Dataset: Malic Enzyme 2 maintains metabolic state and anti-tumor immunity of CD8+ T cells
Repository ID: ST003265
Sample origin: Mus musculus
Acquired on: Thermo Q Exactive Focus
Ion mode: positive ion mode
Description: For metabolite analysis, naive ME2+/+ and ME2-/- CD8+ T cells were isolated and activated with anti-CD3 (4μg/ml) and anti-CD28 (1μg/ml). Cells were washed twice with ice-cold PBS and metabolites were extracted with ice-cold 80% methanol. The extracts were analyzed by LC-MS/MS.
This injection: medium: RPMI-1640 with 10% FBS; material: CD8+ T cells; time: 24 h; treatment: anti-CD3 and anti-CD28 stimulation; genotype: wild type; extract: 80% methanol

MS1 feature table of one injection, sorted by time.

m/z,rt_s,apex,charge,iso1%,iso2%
791.573,429,1.1e5,-,-,-
445.055,430,5.1e5,-,-,-
713.547,430,2.1e5,-,-,-
342.044,431,6.1e5,-,-,-
609.057,431,3.9e5,-,-,-
873.577,431,2.8e5,-,-,-
418.553,432,6.3e5,-,-,-
344.041,432,1.5e5,-,-,-
822.402,432,1.1e5,-,-,-
550.562,432,1.0e5,-,-,-
716.062,433,1.6e6,-,-,-
656.070,433,3.2e5,-,-,-
713.566,434,3.4e5,-,-,-
909.409,434,2.4e5,-,-,-
879.067,434,2.3e5,-,-,-
285.047,435,7.5e5,-,-,-
549.065,435,3.4e5,-,-,-
557.053,435,3.2e5,-,-,-
389.056,435,1.5e5,-,-,-
555.554,435,1.4e5,-,-,-
821.737,436,1.4e5,-,-,-
606.561,436,1.1e5,-,-,-
283.050,437,4.7e5,-,-,-
421.549,437,3.0e5,-,-,-
708.074,437,1.8e5,-,-,-
610.056,437,1.7e5,-,-,-
729.404,437,1.2e5,-,-,-
875.072,438,1.5e6,-,-,-
501.054,438,6.7e5,-,-,-
711.569,438,2.5e5,-,-,-
556.054,439,6.1e5,-,-,-
289.041,439,1.7e5,-,-,-
729.591,439,1.2e5,1,41,-
605.063,441,7.1e5,-,-,-
714.546,441,2.5e5,-,-,-
875.575,441,2.4e5,-,-,-
367.547,441,1.6e5,-,-,-
338.050,441,1.9e6,-,-,-
873.075,441,1.7e6,-,-,-
710.071,441,1.2e6,-,-,-
79.230,441,5.6e5,-,-,-
79.341,441,1.4e5,-,-,-
870.579,441,1.2e5,-,-,-
877.069,442,7.4e5,-,-,-
718.058,443,5.9e5,-,-,-
311.548,443,3.3e5,-,-,-
395.047,443,2.1e5,-,-,-
497.060,444,6.8e5,-,-,-
312.547,444,3.1e5,-,-,-
872.577,444,2.3e5,-,-,-
907.412,444,1.9e5,-,-,-
358.980,445,1.1e5,-,-,-
436.355,445,1.1e5,-,-,-
245.113,446,1.0e5,-,-,-
606.062,447,7.2e5,-,-,-
447.052,447,4.3e5,-,-,-
821.070,447,3.1e5,-,-,-
820.404,447,1.6e5,-,-,-
874.074,448,1.7e6,-,-,-
550.063,448,8.5e5,-,-,-
181.038,448,6.7e5,-,-,-
419.552,448,6.2e5,-,-,-
738.570,448,1.7e5,-,-,-
551.560,448,1.7e5,-,-,-
911.406,449,1.8e5,-,-,-
817.077,449,1.7e5,-,-,-
703.575,450,2.2e6,1,43,10
701.559,450,2.0e6,1,44,-
499.057,450,8.7e5,-,-,-
392.052,450,1.9e5,-,-,-
611.054,450,1.4e5,-,-,-
78.175,450,1.1e5,-,-,-
552.060,452,2.0e6,-,-,-
876.071,452,1.1e6,-,-,-
339.048,452,5.2e5,-,-,-
179.040,452,2.0e6,-,-,-
555.056,452,1.1e6,-,-,-
607.060,452,7.8e5,-,-,-
608.059,452,5.1e5,-,-,-
908.743,452,2.5e5,-,-,-
558.051,452,1.3e5,-,-,-
336.053,453,9.2e5,-,-,-
870.079,453,6.1e5,-,-,-
252.069,453,3.0e5,-,-,-
358.368,453,2.3e5,1,24,-
556.535,453,2.2e5,-,-,-
871.578,453,1.9e5,-,-,-
79.119,453,1.4e5,-,-,-
177.043,454,2.1e6,-,-,-
340.047,454,1.6e6,-,-,-
446.053,454,1.4e6,-,-,-
444.056,454,1.1e6,-,-,-
448.051,454,8.4e5,-,-,-
721.055,454,6.5e5,-,-,-
79.230,454,5.9e5,-,-,-
79.008,454,4.7e5,-,-,-
79.452,454,4.6e5,-,-,-
878.068,454,4.3e5,-,-,-
662.061,454,4.1e5,-,-,-
442.059,454,3.7e5,-,-,-
714.565,454,3.3e5,-,-,-
79.673,454,2.5e5,-,-,-
689.559,454,1.9e5,1,42,-
720.054,454,1.8e5,-,-,-
330.337,454,1.2e5,-,-,-
337.051,455,2.7e5,-,-,-
341.045,455,2.5e5,-,-,-
604.065,456,4.1e5,-,-,-
908.078,456,2.3e5,-,-,-
443.058,456,1.8e5,-,-,-
823.068,456,1.7e5,-,-,-
422.547,456,1.6e5,-,-,-
792.573,456,1.2e5,-,-,-
719.058,457,2.1e6,-,-,-
782.570,457,1.8e5,1,61,-
675.544,458,7.0e5,1,46,9
287.044,458,5.3e5,-,-,-
717.542,458,2.3e5,-,-,-
78.786,458,2.2e5,-,-,-
167.093,458,1.7e5,-,-,-
879.545,458,1.1e5,-,-,-
836.544,459,1.3e5,1,45,-
673.528,460,3.1e5,1,29,-
712.549,461,1.3e5,-,-,-
450.048,462,2.9e5,-,-,-
326.378,462,2.4e5,1,24,-
274.274,462,2.1e5,-,-,-
793.570,463,1.5e5,-,-,-
332.331,464,6.5e5,1,23,-
202.180,464,3.3e5,-,-,-
707.076,465,1.1e6,-,-,-
625.519,465,5.1e5,1,54,-
664.058,465,2.4e5,-,-,-
340.394,465,1.2e5,-,-,-
394.049,465,1.2e5,-,-,-
647.513,465,1.1e5,-,-,-
304.300,466,1.1e6,1,22,-
902.575,466,3.6e5,1,50,-
368.425,466,3.2e5,1,31,-
887.563,466,1.5e5,-,-,-
885.549,466,1.3e5,-,-,-
627.535,467,5.6e5,1,50,12
904.591,467,3.9e5,1,40,-
298.347,467,1.8e5,-,-,-
312.362,467,1.6e5,-,-,-
606.450,467,1.4e5,-,-,-
599.504,468,5.8e5,1,40,-
876.554,468,3.1e5,1,46,26
242.284,468,1.9e5,-,-,-
494.361,468,1.4e5,-,-,-
412.321,468,1.3e5,-,-,-
859.533,468,1.2e5,1,71,-
284.331,469,2.5e5,-,-,-
324.147,469,1.3e5,-,-,-
604.434,469,1.1e5,-,-,-
578.418,470,5.3e5,1,41,-
600.403,470,2.9e5,-,-,-
116.071,470,2.8e5,-,-,-
714.029,470,2.4e5,-,-,-
717.559,470,1.3e5,-,-,-
214.253,471,1.5e6,1,15,-
480.345,471,1.1e6,1,26,-
466.329,471,9.5e5,1,20,-
357.347,471,1.8e5,-,-,-
314.342,471,1.6e5,-,-,-
572.371,472,1.4e6,1,35,-
248.237,472,1.1e6,1,21,-
353.145,472,8.3e5,1,25,-
552.403,472,6.3e5,1,37,-
576.403,472,2.8e5,-,-,-
574.388,472,2.3e5,1,34,-
566.455,472,2.3e5,-,-,-
526.293,472,1.6e5,-,-,-
732.000,472,1.6e5,-,-,-
347.201,472,1.1e5,-,-,-
286.310,472,1.1e5,-,-,-
144.982,473,1.1e6,-,-,-
538.387,473,7.8e5,1,24,-
570.356,473,7.2e5,1,31,-
568.340,473,7.1e5,1,26,-
502.293,473,2.7e5,1,42,-
228.269,473,2.4e5,-,-,-
737.991,473,1.1e5,-,-,-
452.313,473,1.1e5,-,-,-
544.339,473,2.4e6,1,33,-
438.298,473,1.4e6,1,25,-
100.112,473,9.4e5,-,-,-
660.064,473,6.3e5,-,-,-
538.423,473,4.0e5,-,-,-
536.371,473,3.8e5,-,-,-
268.263,473,3.0e5,-,-,-
402.358,473,1.9e5,-,-,-
285.290,473,1.8e5,-,-,-
345.003,473,1.8e5,-,-,-
131.093,473,1.4e5,-,-,-
510.392,474,2.0e6,1,22,-
179.040,474,1.7e6,-,-,-
329.316,474,1.2e6,1,21,-
184.073,474,4.1e5,-,-,-
503.051,474,3.6e5,-,-,-
733.996,474,2.0e5,-,-,-
723.052,474,1.8e5,-,-,-
200.237,474,1.8e5,-,-,-
388.254,474,1.7e5,-,-,-
724.014,474,1.3e5,-,-,-
504.013,474,1.1e5,3,122,-
518.322,475,2.1e6,1,27,-
508.376,475,2.0e6,1,33,-
508.340,475,5.5e5,1,30,-
281.095,475,3.9e5,-,-,-
504.306,475,3.5e5,1,32,-
343.006,475,2.2e5,-,-,-
506.360,475,2.0e5,-,-,-
464.314,475,2.0e5,-,-,-
735.993,475,1.4e5,-,-,-
479.333,475,1.2e5,-,-,-
506.324,475,1.1e5,-,-,-
480.308,476,8.5e5,1,22,-
341.305,476,3.4e5,1,20,-
101.071,476,2.9e5,-,-,-
230.248,476,2.8e5,-,-,-
570.264,476,1.6e5,-,-,-
186.222,476,1.6e5,-,-,-
343.295,476,1.2e5,-,-,-
341.008,476,1.2e5,-,-,-
454.293,477,2.3e6,1,23,-
468.345,477,3.6e5,1,19,-
875.550,477,2.1e5,-,-,-
478.329,477,2.0e5,-,-,-
432.280,477,1.7e5,-,-,-
313.274,477,1.4e5,-,-,-
476.275,477,1.2e5,-,-,-
468.308,478,2.4e6,1,23,-
301.285,478,8.9e5,1,23,-
716.026,478,4.5e5,-,-,-
440.313,478,4.4e5,-,-,-
240.232,478,3.4e5,-,-,-
290.002,478,1.2e5,-,-,-
718.023,479,5.2e5,1,14,84
181.999,479,2.6e5,-,-,-
183.996,479,2.5e5,-,-,-
454.329,479,2.1e5,-,-,-
476.307,479,1.5e5,-,-,-
124.087,480,2.6e5,-,-,-
102.128,481,5.0e5,-,-,-
86.060,481,4.3e5,-,-,-
344.228,481,1.1e5,-,-,-
520.332,481,1.1e5,-,-,-
414.300,482,1.4e5,-,-,-
570.283,483,1.8e5,-,-,-
177.043,486,1.7e6,-,-,-
526.314,486,6.6e5,1,25,-
722.017,486,2.6e5,-,-,-
524.298,486,1.9e5,-,-,-
269.062,487,1.2e5,-,-,-
876.573,487,1.2e5,-,-,-
361.274,489,3.2e5,-,-,-
621.304,489,2.1e5,-,-,-
658.067,491,5.3e5,-,-,-
583.324,491,3.1e5,1,28,-
601.335,491,2.2e5,-,-,-
137.046,491,1.8e5,-,-,-
341.305,491,1.3e5,-,-,-
79.673,492,2.3e5,-,-,-
176.992,493,1.8e5,-,-,-
139.050,493,1.3e5,-,-,-
666.055,493,1.0e5,-,-,-
540.330,493,1.4e5,2,56,-
268.104,494,3.2e5,-,-,-
161.987,494,1.1e5,-,-,-
202.180,495,8.5e5,1,15,-
562.343,495,1.8e5,2,61,-
584.357,496,2.7e5,2,61,-
198.010,496,2.4e5,-,-,-
130.159,497,4.4e5,1,10,-
629.386,497,1.1e5,2,40,-
606.370,498,3.3e5,2,63,-
115.957,499,7.7e5,-,-,-
146.980,499,6.5e5,-,-,-
132.984,499,2.6e5,-,-,-
117.954,499,2.4e5,-,-,-
152.983,499,1.5e5,-,-,-
123.964,499,1.0e5,-,-,-
114.066,500,2.3e6,-,-,-
156.984,500,1.9e6,-,-,-
158.981,500,6.9e5,-,-,-
174.995,500,4.4e5,-,-,-
168.961,500,3.9e5,-,-,-
170.958,500,2.6e5,-,-,-
133.968,500,1.9e5,-,-,-
650.396,501,5.0e5,2,67,-
628.383,501,3.8e5,2,81,-
154.980,501,1.0e5,-,-,-
144.982,502,1.4e6,-,-,-
87.092,502,8.5e5,1,5,-
672.409,502,5.6e5,2,65,-
694.423,502,5.5e5,2,77,-
159.051,502,1.4e5,-,-,-
74.096,503,2.1e6,1,5,-
118.123,503,5.0e5,1,7,-
716.436,503,4.6e5,2,69,-
173.916,503,3.2e5,-,-,-
738.449,503,2.4e5,2,97,-
121.966,503,2.2e5,-,-,-
175.913,503,1.7e5,-,-,-
80.948,504,1.1e6,-,-,-
82.945,504,3.8e5,-,-,-
308.763,504,2.3e5,-,-,-
256.821,504,2.2e5,-,-,-
190.848,504,1.9e5,-,-,-
250.804,504,1.9e5,-,-,-
192.845,504,1.9e5,-,-,-
196.865,504,1.6e5,-,-,-
248.807,504,1.6e5,-,-,-
198.862,504,1.5e5,-,-,-
306.766,504,1.2e5,-,-,-
366.721,504,1.2e5,-,-,-
138.907,504,1.1e5,-,-,-
310.760,504,1.1e5,-,-,-
96.922,505,3.1e5,-,-,-
161.024,505,2.8e5,-,-,-
512.986,505,1.5e5,3,82,-
254.824,505,1.3e5,-,-,-
136.062,505,1.3e5,-,-,-
498.310,505,1.2e5,3,86,-
527.661,505,1.9e5,3,73,-
454.110,505,1.8e5,1,21,-
291.045,505,1.5e5,-,-,-
760.462,505,1.5e5,2,79,-
200.176,505,1.5e5,-,-,-
152.022,505,1.1e5,-,-,-
188.176,506,1.1e6,-,-,-
136.048,506,2.2e5,-,-,-
107.967,506,2.0e5,-,-,-
172.119,507,1.6e5,-,-,-
557.012,508,1.3e5,3,72,-
542.337,508,1.3e5,3,93,-
528.181,509,6.9e5,1,32,5
353.117,509,6.8e5,1,16,-
309.127,509,1.9e5,1,20,-
550.163,509,1.9e5,1,30,-
203.015,510,2.5e5,-,-,-
128.954,513,7.3e5,-,-,-
170.129,513,2.7e5,-,-,-
140.001,517,1.8e5,-,-,-
188.176,517,1.5e6,-,-,-
142.035,517,1.2e6,-,-,-
128.954,519,8.9e5,-,-,-
86.071,520,1.4e5,-,-,-
160.046,520,1.1e5,-,-,-
82.537,522,1.2e5,-,-,-
178.134,523,1.8e5,-,-,-
428.385,525,1.2e5,-,-,-
338.246,526,1.1e5,-,-,-
142.035,529,1.3e6,-,-,-
128.954,530,9.4e5,-,-,-
174.160,533,1.3e6,-,-,-
204.940,533,1.2e5,-,-,-
345.087,534,4.3e5,-,-,-
111.092,535,2.3e5,-,-,-
456.126,536,1.2e6,1,20,4
478.108,536,1.4e5,1,22,-
104.107,537,8.8e5,1,6,-
300.278,538,1.8e6,2,38,-
599.549,538,5.4e5,1,35,9
98.975,539,1.3e6,1,2,-
554.106,539,3.2e5,1,20,14
458.122,539,1.1e5,-,-,-
128.954,542,9.1e5,-,-,-
144.927,542,3.1e5,-,-,-
179.035,543,9.3e5,-,-,-
181.033,543,4.0e5,-,-,-
142.035,544,1.5e6,-,-,-
72.081,544,9.1e5,-,-,-
162.009,544,1.7e5,-,-,-
302.196,545,1.2e5,-,-,-
396.395,547,1.3e5,-,-,-
444.380,550,3.9e5,1,28,-
129.102,551,1.0e6,1,7,-
388.317,551,2.0e5,-,-,-
721.507,551,1.2e5,1,63,-
157.170,552,1.4e5,-,-,-
125.986,554,4.8e5,-,-,-
175.163,554,4.1e5,-,-,-
167.013,554,3.3e5,-,-,-
117.139,554,1.9e5,-,-,-
246.170,555,5.8e5,1,12,-
250.981,555,1.4e5,-,-,-
252.015,555,1.3e5,-,-,-
129.139,555,1.1e5,-,-,-
118.086,556,2.1e6,-,-,-
90.091,556,2.1e5,-,-,-
143.997,556,1.4e5,-,-,-
156.985,556,1.3e5,-,-,-
335.106,557,1.4e6,1,16,6
280.992,557,1.6e5,-,-,-
154.134,557,1.2e5,-,-,-
178.134,557,1.1e5,-,-,-
72.081,558,2.2e6,1,5,-
158.165,558,1.7e6,-,-,-
